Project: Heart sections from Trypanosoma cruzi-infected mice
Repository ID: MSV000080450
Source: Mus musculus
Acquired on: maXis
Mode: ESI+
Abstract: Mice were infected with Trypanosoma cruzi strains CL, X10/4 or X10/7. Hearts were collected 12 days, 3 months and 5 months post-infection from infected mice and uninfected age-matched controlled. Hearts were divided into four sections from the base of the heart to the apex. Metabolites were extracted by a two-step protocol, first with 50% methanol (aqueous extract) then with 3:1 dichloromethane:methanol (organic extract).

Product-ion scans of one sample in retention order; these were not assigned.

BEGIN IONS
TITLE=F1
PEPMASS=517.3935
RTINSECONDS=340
79.0541 9
169.0414 10
197.0117 57
198.0104 16
198.9930 33
199.9919 9
201.0047 10
213.0086 44
214.9890 26
215.0227 13
217.0007 19
229.0064 41
231.0173 37
232.9982 43
247.0135 100
295.1192 11
515.3618 28
517.3916 26
END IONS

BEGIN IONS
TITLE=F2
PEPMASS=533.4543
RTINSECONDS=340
85.1027 8
111.0427 5
121.0255 5
149.0244 8
149.1048 5
158.8741 5
214.2165 6
221.0980 5
249.0414 5
281.3036 8
282.2812 100
283.2868 9
299.3089 7
310.3129 5
363.1774 4
460.0164 6
531.3893 12
533.4567 41
END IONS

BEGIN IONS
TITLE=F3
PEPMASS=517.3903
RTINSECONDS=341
89.0595 16
169.0360 21
182.9966 16
197.0131 77
198.0143 13
213.0072 47
214.0103 14
214.9868 23
215.0047 23
217.0029 61
229.0011 36
230.0017 23
231.0207 58
232.9962 100
233.9920 30
247.0122 71
248.9949 14
515.3533 15
END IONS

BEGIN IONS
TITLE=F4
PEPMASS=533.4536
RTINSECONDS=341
119.0908 10
121.0266 9
123.0567 6
149.0241 33
151.0327 7
181.9917 7
262.1506 7
281.2700 10
281.2925 11
282.2779 84
283.2784 9
299.3081 18
309.1551 9
351.2557 7
387.3768 7
486.3150 8
531.3912 16
533.4507 100
END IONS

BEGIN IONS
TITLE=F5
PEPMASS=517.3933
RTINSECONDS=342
197.0125 52
198.0172 8
198.9908 24
201.0055 10
213.0092 49
214.9857 23
215.0176 8
217.0046 14
229.0025 45
230.0038 9
231.0196 42
232.9964 34
247.0118 100
248.9967 8
295.1243 14
311.1185 9
515.3517 18
517.3872 12
END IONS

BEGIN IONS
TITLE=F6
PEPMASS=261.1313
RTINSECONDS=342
92.9463 4
106.0702 3
110.9631 3
117.0570 5
133.9743 7
202.0970 4
204.1336 5
221.1728 8
233.9009 11
246.9019 3
248.8931 3
261.1315 100
END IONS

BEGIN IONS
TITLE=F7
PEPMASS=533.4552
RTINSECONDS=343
85.1033 7
107.0726 7
121.0358 12
124.0600 7
135.0829 7
144.9932 6
149.0237 10
214.8842 7
231.0224 6
281.2764 10
282.2791 100
283.2838 26
442.2436 9
481.4508 8
484.3824 8
531.3953 13
531.4938 9
533.4549 78
END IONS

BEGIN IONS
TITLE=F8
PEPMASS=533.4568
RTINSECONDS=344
135.0266 10
149.0248 23
167.0422 10
202.1687 9
225.9847 9
282.2798 94
289.0031 8
298.3455 8
312.8933 10
316.0710 9
363.1711 9
389.0141 9
445.3126 9
530.3805 15
531.3390 10
531.3851 26
531.4810 9
533.4531 100
END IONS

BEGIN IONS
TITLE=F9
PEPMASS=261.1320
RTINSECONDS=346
80.0279 9
82.0641 10
105.0706 10
107.0899 8
118.0521 11
124.0802 14
132.0453 7
136.0939 11
144.0573 7
147.0953 13
161.1018 10
164.0795 11
174.1309 8
211.8843 6
213.1158 5
246.9011 8
256.9032 6
261.1332 100
END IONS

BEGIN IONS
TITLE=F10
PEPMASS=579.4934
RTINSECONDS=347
95.0858 4
107.0498 4
120.0783 4
131.0875 3
159.1156 3
178.0212 4
188.1552 3
191.0224 3
193.0085 4
227.2059 4
282.2830 17
299.3015 4
318.9245 5
332.2297 4
363.1914 4
539.1614 4
576.5531 9
579.4960 100
END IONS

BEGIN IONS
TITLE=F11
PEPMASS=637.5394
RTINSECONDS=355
86.0991 3
87.0437 4
89.0621 3
91.0582 2
95.0941 3
125.0003 3
184.0747 3
211.1003 2
239.1456 4
283.2651 3
284.2829 4
296.2999 2
310.3120 11
349.1281 2
387.7390 2
417.2451 2
453.7948 2
637.5388 100
END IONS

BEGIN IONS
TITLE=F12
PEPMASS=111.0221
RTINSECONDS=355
88.0046 11
97.0101 11
106.0168 100
END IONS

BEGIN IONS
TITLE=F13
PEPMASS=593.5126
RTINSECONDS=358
83.0881 9
184.0792 7
200.9882 6
252.2763 7
257.2519 5
264.2693 5
271.2522 5
279.1188 5
309.3209 13
310.1392 5
310.3095 43
311.3170 11
312.3453 5
338.3505 5
456.2631 5
507.0887 5
591.3806 7
593.5136 100
END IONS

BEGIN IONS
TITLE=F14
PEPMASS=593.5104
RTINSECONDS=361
89.0625 7
95.0515 4
95.0777 4
113.9661 4
115.0807 5
116.0443 5
176.0283 6
184.0732 7
235.9832 7
264.2728 11
275.7733 4
309.3196 7
310.3083 14
338.2724 4
415.2232 5
550.4251 4
561.3606 4
593.5136 100
END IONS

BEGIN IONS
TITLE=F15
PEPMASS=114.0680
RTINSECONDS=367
74.9419 14
89.9549 29
92.9494 18
99.0088 60
102.9571 14
107.9657 13
108.0131 100
109.0136 50
109.0597 5
109.9007 9
END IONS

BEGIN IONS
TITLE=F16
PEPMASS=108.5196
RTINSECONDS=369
84.0072 12
88.0055 14
89.0058 5
92.9431 9
93.0083 64
97.0106 36
98.9528 18
106.0156 100
107.0138 31
END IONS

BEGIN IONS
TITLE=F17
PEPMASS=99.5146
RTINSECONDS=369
74.9380 9
89.9507 12
92.9490 17
93.9487 9
94.9906 13
95.0127 14
97.0114 100
98.0104 20
END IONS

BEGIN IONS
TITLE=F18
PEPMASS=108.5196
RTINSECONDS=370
75.0003 25
77.9433 10
84.0042 45
87.0100 13
88.0074 18
89.0063 18
89.9524 13
91.9628 8
92.9490 7
93.0111 100
96.0133 14
97.0119 61
99.9126 4
102.0136 11
106.0187 82
107.0129 12
END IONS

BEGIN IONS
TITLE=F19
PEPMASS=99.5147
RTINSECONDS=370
74.9378 9
88.0038 39
89.9548 9
91.9652 5
92.9508 7
93.9550 4
96.0149 8
97.0113 100
END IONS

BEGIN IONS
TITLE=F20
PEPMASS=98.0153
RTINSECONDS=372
75.0005 15
81.0441 14
84.0040 12
89.9499 13
92.9488 6
93.0098 100
93.9571 13
END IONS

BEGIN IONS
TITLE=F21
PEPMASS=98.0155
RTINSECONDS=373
74.9415 12
75.0009 15
75.9464 5
79.9427 10
84.0056 100
84.0846 10
87.0060 10
89.9508 27
92.9487 9
93.0104 94
94.9442 6
96.0100 24
END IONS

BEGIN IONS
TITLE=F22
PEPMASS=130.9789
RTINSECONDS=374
85.0411 19
88.0063 38
89.9086 26
89.9552 36
95.9535 28
97.0108 100
97.0598 17
98.0096 18
102.8586 15
102.9614 19
103.0182 15
106.0169 88
107.9435 31
115.9656 20
116.9527 22
118.9513 22
126.9754 22
128.9523 15
END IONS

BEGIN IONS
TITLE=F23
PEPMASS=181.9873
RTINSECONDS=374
83.9556 16
85.9470 14
94.9687 17
96.9737 99
97.9696 13
112.9700 38
113.9657 22
114.9839 36
117.9465 34
120.9637 21
130.9770 26
131.9767 31
132.9615 76
135.9577 100
148.9856 16
153.9697 65
158.9719 13
159.9335 14
END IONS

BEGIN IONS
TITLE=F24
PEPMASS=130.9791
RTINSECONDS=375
80.9345 36
86.0030 13
86.1010 18
88.0074 11
89.9547 14
90.9491 14
94.0123 26
97.0112 55
97.1300 11
106.0174 100
115.0218 14
115.9661 19
116.9721 24
118.9505 18
118.9638 16
125.9713 19
126.9738 16
127.9405 12
END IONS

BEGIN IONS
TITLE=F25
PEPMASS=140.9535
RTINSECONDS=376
83.9323 14
84.9434 12
85.9483 23
100.8956 21
101.9497 16
102.9519 10
103.9587 41
110.0648 10
116.9742 100
117.9344 11
117.9566 15
118.9707 52
119.9543 56
124.0649 10
126.9738 35
135.9482 56
137.9575 10
140.9547 46
END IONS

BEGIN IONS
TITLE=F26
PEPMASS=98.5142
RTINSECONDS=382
84.0051 87
87.0076 95
90.9493 54
92.9481 11
93.0104 54
96.0121 100
97.0114 97
END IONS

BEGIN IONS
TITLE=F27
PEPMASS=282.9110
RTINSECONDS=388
90.9492 53
108.9596 40
113.9667 12
126.9654 18
190.8795 15
206.8746 17
208.8842 53
209.8940 26
224.8804 34
226.8949 100
227.9014 13
228.8946 17
228.9093 16
231.9014 35
246.9067 19
254.8877 15
259.8956 13
260.8961 18
END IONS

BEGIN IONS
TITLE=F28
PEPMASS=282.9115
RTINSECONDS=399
84.0831 15
90.9474 41
106.0329 15
108.9590 36
116.9662 16
131.9717 24
149.0265 19
182.9310 20
208.8846 39
211.9006 16
215.9041 21
224.8709 16
225.8973 21
226.8955 100
227.9050 30
236.8822 30
239.8928 14
244.9047 16
END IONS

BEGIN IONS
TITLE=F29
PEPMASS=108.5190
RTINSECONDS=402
84.0040 32
86.0054 15
87.0059 37
90.9507 11
93.0140 15
95.0134 27
96.0105 100
99.9513 8
105.0156 15
106.9607 12
END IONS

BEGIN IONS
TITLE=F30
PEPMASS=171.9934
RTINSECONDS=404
88.9542 30
89.9415 65
90.9058 24
90.9482 23
95.9436 12
97.0085 14
102.9728 14
106.9837 18
107.9534 43
108.9599 13
113.9649 29
115.0162 16
122.0229 20
125.9632 100
130.9699 29
146.9667 24
148.9784 73
150.9559 14
END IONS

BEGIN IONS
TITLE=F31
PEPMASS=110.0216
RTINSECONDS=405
75.0013 5
78.0562 4
84.0047 12
87.0064 54
90.9483 11
96.0109 100
99.9479 3
105.0150 28
106.0170 4
106.9632 7
END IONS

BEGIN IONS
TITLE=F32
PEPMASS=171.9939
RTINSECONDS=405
84.9591 16
88.9534 19
89.9413 17
90.9493 31
97.0091 18
99.0054 21
107.9514 19
114.9706 12
120.9815 10
122.0216 17
125.9619 100
130.9707 17
131.9736 23
132.0048 13
136.9539 14
143.9736 9
148.0231 14
148.9768 54
END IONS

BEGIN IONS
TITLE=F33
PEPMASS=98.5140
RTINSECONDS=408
74.9399 3
74.9526 3
75.0022 5
80.9671 3
84.0041 19
87.0071 74
88.9547 4
90.9484 45
93.0093 11
95.0107 12
96.0109 100
END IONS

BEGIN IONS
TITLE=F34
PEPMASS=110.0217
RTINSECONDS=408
84.0048 7
87.0065 50
90.9497 12
93.0107 10
96.0114 100
97.0133 5
98.0123 3
100.9460 4
105.0162 19
106.0193 3
END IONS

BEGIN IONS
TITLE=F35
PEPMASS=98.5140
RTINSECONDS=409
78.0013 3
84.0054 9
86.0077 4
87.0069 38
88.9532 7
90.9478 25
91.9492 4
93.0115 8
95.0191 5
96.0118 100
97.0121 4
END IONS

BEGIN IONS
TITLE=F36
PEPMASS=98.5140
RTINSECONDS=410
74.9993 5
84.0049 8
87.0060 45
90.9484 49
93.0097 13
95.0152 19
96.0122 100
97.0129 13
END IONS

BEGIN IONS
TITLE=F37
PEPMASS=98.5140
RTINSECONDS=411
74.9780 4
78.0014 4
84.0050 7
87.0066 57
88.9533 4
89.9521 4
90.9495 38
93.0111 10
95.0143 8
96.0114 100
END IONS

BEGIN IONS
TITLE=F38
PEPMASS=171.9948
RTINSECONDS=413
84.9612 21
89.9418 20
90.9053 15
97.0079 54
102.9522 12
107.9524 67
116.9672 12
117.9487 23
118.9883 14
122.0182 14
125.0060 12
125.9619 100
128.9533 14
130.9655 18
148.9780 63
149.9861 13
150.9731 12
151.9637 13
END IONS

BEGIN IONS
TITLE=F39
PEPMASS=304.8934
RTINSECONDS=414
90.9493 15
108.9585 11
118.9415 10
123.0574 33
123.9509 12
177.8660 17
179.8877 10
180.8922 21
190.8712 12
197.8905 21
198.8972 42
213.8886 39
214.8907 15
215.9016 57
216.9010 11
226.8949 100
231.8971 34
253.8841 36
END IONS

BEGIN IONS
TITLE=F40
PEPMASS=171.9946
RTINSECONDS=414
80.9950 9
86.9609 9
88.9095 10
90.9069 23
97.9723 9
99.0054 8
108.9147 9
108.9579 19
111.9689 9
118.9689 8
119.9551 9
122.0213 18
125.9621 94
126.9723 8
135.0108 9
148.9800 100
149.9430 10
150.0156 13
END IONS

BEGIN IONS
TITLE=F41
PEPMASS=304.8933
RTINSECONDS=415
108.9561 16
123.0544 34
131.9747 20
161.8697 17
180.8908 45
197.8933 40
198.8994 100
207.8980 18
213.8898 49
214.8939 25
215.9037 73
216.9059 19
226.8968 67
229.9150 21
231.8965 47
233.9113 16
241.8801 29
253.8838 62
END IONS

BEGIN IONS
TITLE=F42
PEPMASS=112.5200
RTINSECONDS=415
88.9546 51
89.0038 9
90.0038 7
90.9496 99
91.9466 6
96.0114 8
98.0097 97
98.9369 7
100.9438 11
104.9525 5
106.0149 7
106.9650 41
107.0149 100
107.1334 5
108.0192 8
108.9595 75
END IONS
